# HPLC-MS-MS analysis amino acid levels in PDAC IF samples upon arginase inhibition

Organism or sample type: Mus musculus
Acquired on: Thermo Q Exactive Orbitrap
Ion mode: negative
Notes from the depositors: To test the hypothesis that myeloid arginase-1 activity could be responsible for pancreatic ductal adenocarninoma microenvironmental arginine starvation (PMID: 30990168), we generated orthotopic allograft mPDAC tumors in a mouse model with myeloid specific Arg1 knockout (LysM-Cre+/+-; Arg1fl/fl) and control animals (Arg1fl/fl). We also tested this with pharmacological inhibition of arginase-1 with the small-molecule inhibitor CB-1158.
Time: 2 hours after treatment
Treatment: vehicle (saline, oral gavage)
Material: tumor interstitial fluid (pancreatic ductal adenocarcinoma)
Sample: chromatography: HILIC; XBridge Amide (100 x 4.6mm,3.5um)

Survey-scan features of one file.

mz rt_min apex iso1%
236.0653 10.09 5.0e4 -
446.9647 10.09 3.9e4 -
265.0748 10.11 5.3e5 -
278.9864 10.11 1.1e5 -
125.0434 10.11 6.7e4 -
229.0119 10.11 6.6e4 -
113.0551 10.11 6.3e4 -
60.0199 10.11 4.8e4 -
143.9916 10.13 3.2e5 -
120.0166 10.13 1.9e5 -
180.0378 10.13 1.4e5 -
197.0487 10.13 1.3e5 -
303.0340 10.13 1.1e5 -
222.0298 10.13 8.2e4 -
215.0147 10.13 7.5e4 -
257.0156 10.13 6.9e4 -
246.9811 10.13 5.1e4 -
137.0279 10.13 4.9e4 -
113.0358 10.13 1.8e4 -
196.9942 10.16 2.7e5 -
281.0519 10.16 8.7e4 -
233.0302 10.16 5.0e4 -
191.1080 10.16 2.1e4 -
108.0425 10.16 1.8e4 -
99.0063 10.18 6.7e5 -
299.0063 10.18 2.1e5 -
247.0307 10.18 6.8e4 -
304.0179 10.18 6.1e4 -
239.0165 10.18 4.8e4 -
121.0313 10.18 4.2e4 -
156.9856 10.18 3.9e4 -
262.9550 10.18 3.5e4 -
326.0002 10.18 2.9e4 -
146.9658 10.21 2.7e5 -
259.0223 10.21 1.8e5 -
121.9440 10.21 7.2e4 -
174.0019 10.21 4.7e4 -
156.9841 10.21 4.5e4 -
74.9621 10.21 2.9e4 -
119.9470 10.23 2.1e5 -
171.0066 10.23 7.7e4 -
293.0285 10.23 5.8e4 -
215.0327 10.23 5.6e4 -
89.0476 10.23 5.0e4 -
137.0246 10.23 4.2e4 -
146.9828 10.23 2.9e4 -
141.8001 10.26 3.0e5 -
158.9119 10.26 2.6e5 -
208.9859 10.26 2.5e5 -
173.0092 10.26 1.2e5 -
114.9363 10.26 7.2e4 -
89.4173 10.26 5.9e4 -
88.6346 10.26 5.7e4 -
254.9606 10.26 3.7e4 -
101.9808 10.26 3.1e4 -
226.0122 10.26 3.0e4 -
323.0290 10.26 2.6e4 -
135.9454 10.26 2.5e4 -
217.0298 10.26 2.2e4 -
233.9243 10.26 2.1e4 -
154.0371 10.26 1.8e4 -
160.9115 10.28 2.4e5 -
132.9529 10.28 1.1e5 -
167.8777 10.28 9.5e4 -
158.9393 10.28 7.4e4 -
210.9830 10.28 7.1e4 -
396.9837 10.28 2.0e4 -
169.8777 10.31 5.9e4 -
256.9612 10.31 2.1e4 -
222.0149 10.33 2.3e5 -
124.9994 10.33 4.6e4 -
134.9487 10.33 3.1e4 -
119.0728 10.33 2.8e4 -
119.0389 10.33 2.6e4 -
344.9586 10.33 2.5e4 -
319.9921 10.33 2.4e4 -
131.0461 10.33 2.2e4 -
162.0492 10.33 1.8e4 -
136.8630 10.35 3.7e4 -
425.0812 10.35 3.3e4 -
77.0287 10.35 3.3e4 -
233.1547 10.35 2.1e4 -
130.0914 10.35 2.0e4 -
114.9207 10.35 1.7e4 -
121.0822 10.38 1.7e4 -
119.0728 10.43 2.9e4 -
274.1409 10.43 2.7e4 -
341.9743 10.43 1.9e4 -
171.8744 10.46 1.8e4 -
89.4180 10.51 2.4e4 -
141.0040 10.51 2.1e4 -
88.9373 10.51 2.0e4 -
155.0083 10.51 1.9e4 -
269.2485 10.51 1.8e4 -
114.0561 10.53 7.1e5 -
125.9003 10.53 5.0e4 -
340.8405 10.53 2.2e4 -
346.0561 10.53 1.8e4 -
188.0202 10.53 1.8e4 -
158.9255 10.56 1.8e5 -
237.9888 10.56 7.2e4 -
318.8584 10.56 7.1e4 -
132.0304 10.56 5.9e4 -
89.0467 10.56 5.4e4 -
197.9704 10.56 3.7e4 -
217.9890 10.56 2.5e4 -
417.2132 10.56 1.9e4 -
142.0159 10.56 1.8e4 -
98.9718 10.58 5.6e5 -
238.8916 10.58 3.4e4 -
209.9893 10.58 1.9e4 -
100.0404 10.58 1.7e4 -
119.0306 10.61 2.6e4 -
74.0249 10.63 5.2e5 -
78.9593 10.63 2.2e5 -
142.9986 10.63 1.4e5 -
89.0220 10.66 1.1e5 -
61.0202 10.66 4.1e4 -
89.0146 10.66 3.2e4 -
99.0451 10.66 1.8e4 -
89.1999 10.69 4.3e4 -
140.6700 10.69 3.2e4 -
88.8505 10.69 2.6e4 -
121.0134 10.71 2.8e4 -
121.9997 10.71 1.9e4 -
228.9934 10.74 1.5e5 -
213.9444 10.74 2.3e4 -
74.0249 10.76 5.2e5 -
154.9283 10.76 3.4e4 -
119.0728 10.76 3.1e4 -
222.0984 10.76 3.1e4 -
119.0306 10.76 2.6e4 -
88.9362 10.79 3.1e4 -
235.9737 10.81 2.0e4 -
125.9001 10.84 5.5e4 -
89.0366 10.84 1.8e4 -
301.0517 10.84 1.7e4 -
137.8920 10.87 2.8e4 -
134.8948 10.89 6.2e5 -
114.9363 10.89 6.0e4 -
145.0144 10.89 5.6e4 -
89.0017 10.89 5.2e4 -
132.9544 10.89 3.8e4 -
104.0434 10.89 1.9e4 -
119.0727 10.94 2.4e4 -
133.0195 10.94 2.3e4 -
226.9965 10.97 4.3e5 -
135.8948 10.97 7.0e4 -
156.9856 10.97 3.2e4 -
141.3681 10.97 3.1e4 -
141.0630 10.99 4.2e4 -
133.0090 10.99 2.4e4 -
219.0073 10.99 2.3e4 -
228.0644 10.99 2.3e4 -
88.6352 10.99 2.2e4 -
89.4170 10.99 2.2e4 -
123.0272 10.99 1.8e4 -
186.0773 10.99 1.7e4 -
101.0243 11.02 5.9e5 -
254.0154 11.02 3.4e4 -
119.0727 11.02 2.9e4 -
218.1113 11.02 2.2e4 -
60.0198 11.04 2.9e4 -
223.9968 11.04 2.4e4 -
136.1012 11.07 2.0e4 -
122.9853 11.09 2.1e4 -
105.9604 11.09 1.7e4 -
324.0833 11.12 3.1e4 -
218.0354 11.15 5.8e4 -
114.9362 11.15 5.4e4 -
133.0195 11.15 2.1e4 -
96.9729 11.15 1.8e4 -
298.9322 11.15 1.8e4 -
243.0986 11.15 1.7e4 -
119.0171 11.17 7.5e5 -
142.9986 11.17 1.3e5 -
356.1041 11.17 1.9e4 -
280.0358 11.17 1.8e4 -
168.0432 11.20 4.8e5 -
141.0114 11.20 9.1e4 -
174.9472 11.20 4.9e4 -
227.9997 11.20 3.5e4 -
88.8503 11.20 2.8e4 -
140.6695 11.20 2.4e4 -
96.9221 11.22 2.5e4 -
137.0245 11.27 4.0e4 -
73.0296 11.30 4.1e5 3
136.8917 11.30 2.0e5 -
141.0120 11.30 8.3e4 -
340.0573 11.30 2.6e4 -
169.0466 11.30 2.0e4 -
142.9987 11.32 1.1e5 -
114.9363 11.32 6.0e4 -
89.1129 11.32 4.0e4 -
141.1926 11.32 2.8e4 -
220.0326 11.32 2.1e4 -
125.9002 11.35 5.0e4 -
132.9002 11.35 3.3e4 -
88.8496 11.38 4.4e4 -
121.0313 11.38 4.2e4 -
